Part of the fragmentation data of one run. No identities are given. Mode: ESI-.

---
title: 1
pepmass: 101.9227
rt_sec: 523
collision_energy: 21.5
mz_values: [99.924,101.923]
intensity_values: [100,47]

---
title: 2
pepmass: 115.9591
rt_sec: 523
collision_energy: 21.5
mz_values: [68.914,99.924,115.957]
intensity_values: [88,100,6]

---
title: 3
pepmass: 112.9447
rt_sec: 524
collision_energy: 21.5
mz_values: [68.994]
intensity_values: [100]

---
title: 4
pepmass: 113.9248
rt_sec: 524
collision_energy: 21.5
mz_values: [68.994,69.998,97.930,113.925]
intensity_values: [38,36,9,100]

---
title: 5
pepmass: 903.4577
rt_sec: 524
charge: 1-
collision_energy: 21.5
mz_values: [100.932,115.919,140.977,158.974,463.125,471.669]
intensity_values: [18,49,3,100,3,2]

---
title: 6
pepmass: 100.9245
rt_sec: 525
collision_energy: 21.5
mz_values: [69.961,69.965,100.925]
intensity_values: [8,4,100]

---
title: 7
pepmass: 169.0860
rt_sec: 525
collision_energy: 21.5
mz_values: [71.049,125.096,169.086]
intensity_values: [9,100,39]

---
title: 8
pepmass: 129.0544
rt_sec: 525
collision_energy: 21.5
mz_values: [56.978,57.348,59.557,70.963,98.148,99.925]
intensity_values: [16,16,16,100,16,41]

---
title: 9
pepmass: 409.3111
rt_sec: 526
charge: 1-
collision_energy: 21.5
mz_values: [409.198,409.311,409.401,409.423]
intensity_values: [1,100,1,1]

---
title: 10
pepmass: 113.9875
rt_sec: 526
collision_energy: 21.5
mz_values: [59.049,68.096,68.994,69.998,97.930,113.987]
intensity_values: [2,3,100,91,28,19]

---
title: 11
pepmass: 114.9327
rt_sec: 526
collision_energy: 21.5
mz_values: [67.043,68.994,79.930,90.031,97.930,99.924,114.933]
intensity_values: [2,16,2,2,10,71,100]

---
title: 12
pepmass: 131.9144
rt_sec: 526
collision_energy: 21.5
mz_values: [99.924,100.932,115.919]
intensity_values: [13,7,100]

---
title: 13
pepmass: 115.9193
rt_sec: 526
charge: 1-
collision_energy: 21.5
mz_values: [70.193,99.924,115.919]
intensity_values: [3,12,100]

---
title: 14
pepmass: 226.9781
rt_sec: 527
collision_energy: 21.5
mz_values: [68.994,112.984,158.974]
intensity_values: [8,100,3]

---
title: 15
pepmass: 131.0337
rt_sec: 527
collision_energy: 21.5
mz_values: [87.044,99.924,113.925]
intensity_values: [20,56,100]

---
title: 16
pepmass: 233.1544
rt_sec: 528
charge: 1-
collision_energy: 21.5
mz_values: [68.948,68.953,83.049,233.154]
intensity_values: [34,13,2,100]

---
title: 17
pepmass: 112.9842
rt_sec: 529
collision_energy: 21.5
mz_values: [68.994,112.984]
intensity_values: [100,10]

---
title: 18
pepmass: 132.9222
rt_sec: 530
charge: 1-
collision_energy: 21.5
mz_values: [100.932,115.919,116.920,132.922]
intensity_values: [7,100,4,21]

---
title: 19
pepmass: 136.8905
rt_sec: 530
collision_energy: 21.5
mz_values: [60.973,62.027,89.863,93.033,102.891,136.890]
intensity_values: [2,2,3,7,2,100]

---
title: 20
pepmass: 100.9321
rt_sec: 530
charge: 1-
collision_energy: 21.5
mz_values: [99.924,100.899,100.925,100.932,100.962]
intensity_values: [34,1,38,100,1]

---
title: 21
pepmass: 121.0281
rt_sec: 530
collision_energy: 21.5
mz_values: [70.764,71.614,80.966,121.028]
intensity_values: [21,3,3,100]

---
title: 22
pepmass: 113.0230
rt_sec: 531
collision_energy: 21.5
mz_values: [68.994]
intensity_values: [100]

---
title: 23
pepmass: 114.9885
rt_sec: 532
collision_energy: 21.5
mz_values: [68.994,70.051,70.055,97.930,99.924]
intensity_values: [15,8,8,10,100]

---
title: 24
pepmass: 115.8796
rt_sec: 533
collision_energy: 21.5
mz_values: [68.936,99.924,115.880]
intensity_values: [67,100,6]

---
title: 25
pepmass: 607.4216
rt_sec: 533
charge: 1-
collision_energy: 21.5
mz_values: [53.967,162.194,308.960,355.337,386.998]
intensity_values: [92,90,98,100,93]

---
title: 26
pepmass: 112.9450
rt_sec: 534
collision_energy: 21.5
mz_values: [68.994]
intensity_values: [100]

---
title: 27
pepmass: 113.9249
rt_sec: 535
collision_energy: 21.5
mz_values: [68.994,69.998,84.022,97.930,113.925]
intensity_values: [33,30,1,11,100]

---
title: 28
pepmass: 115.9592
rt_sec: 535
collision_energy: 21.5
mz_values: [99.924,115.960]
intensity_values: [100,6]

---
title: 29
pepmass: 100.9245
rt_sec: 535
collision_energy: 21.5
mz_values: [69.962,100.925]
intensity_values: [11,100]

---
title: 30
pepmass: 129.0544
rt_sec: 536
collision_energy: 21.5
mz_values: [70.960,70.964,85.028,93.884,99.924,129.054]
intensity_values: [50,100,26,23,68,35]

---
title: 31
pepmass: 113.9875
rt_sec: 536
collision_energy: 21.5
mz_values: [57.033,68.994,69.998,97.930,105.929,113.987]
intensity_values: [5,100,84,33,3,15]

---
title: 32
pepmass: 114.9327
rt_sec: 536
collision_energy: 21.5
mz_values: [62.036,63.938,68.994,97.930,99.924,114.933]
intensity_values: [1,1,17,8,62,100]

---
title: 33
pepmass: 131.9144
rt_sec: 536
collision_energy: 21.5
mz_values: [99.924,100.932,115.919]
intensity_values: [14,6,100]

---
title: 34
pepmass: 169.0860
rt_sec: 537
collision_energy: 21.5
mz_values: [69.033,71.049,125.059,125.096,169.085]
intensity_values: [8,9,9,100,45]

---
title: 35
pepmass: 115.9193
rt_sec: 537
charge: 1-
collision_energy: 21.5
mz_values: [99.924,115.919]
intensity_values: [11,100]

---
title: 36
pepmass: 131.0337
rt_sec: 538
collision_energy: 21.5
mz_values: [85.064,87.044,99.924,113.925,131.034]
intensity_values: [4,12,53,100,9]

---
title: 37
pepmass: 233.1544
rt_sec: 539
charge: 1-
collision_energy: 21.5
mz_values: [106.116,171.133,188.941,233.154]
intensity_values: [2,2,2,100]

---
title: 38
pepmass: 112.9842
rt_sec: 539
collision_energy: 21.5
mz_values: [68.994,112.984]
intensity_values: [100,10]

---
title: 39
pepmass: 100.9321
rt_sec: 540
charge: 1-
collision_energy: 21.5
mz_values: [99.924,100.897,100.925,100.932,100.965]
intensity_values: [29,1,29,100,1]

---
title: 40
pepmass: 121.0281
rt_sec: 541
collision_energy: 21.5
mz_values: [61.183,70.763,70.767,88.526,93.142,105.677,121.028]
intensity_values: [3,12,5,3,3,3,100]

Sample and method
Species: Solanum lycopersicum
Instrument: Thermo Q Exactive Plus Orbitrap
This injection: extract: isopropanol/chloroform/methanol lipid extraction; treatment: control (no waterlogging); strain: Moneymaker; material: roots; method: C30 reversed phase, negative mode; chromatography: Reversed phase; Thermo Accucore C30 (150 x 2.1mm,2.6um)
Study: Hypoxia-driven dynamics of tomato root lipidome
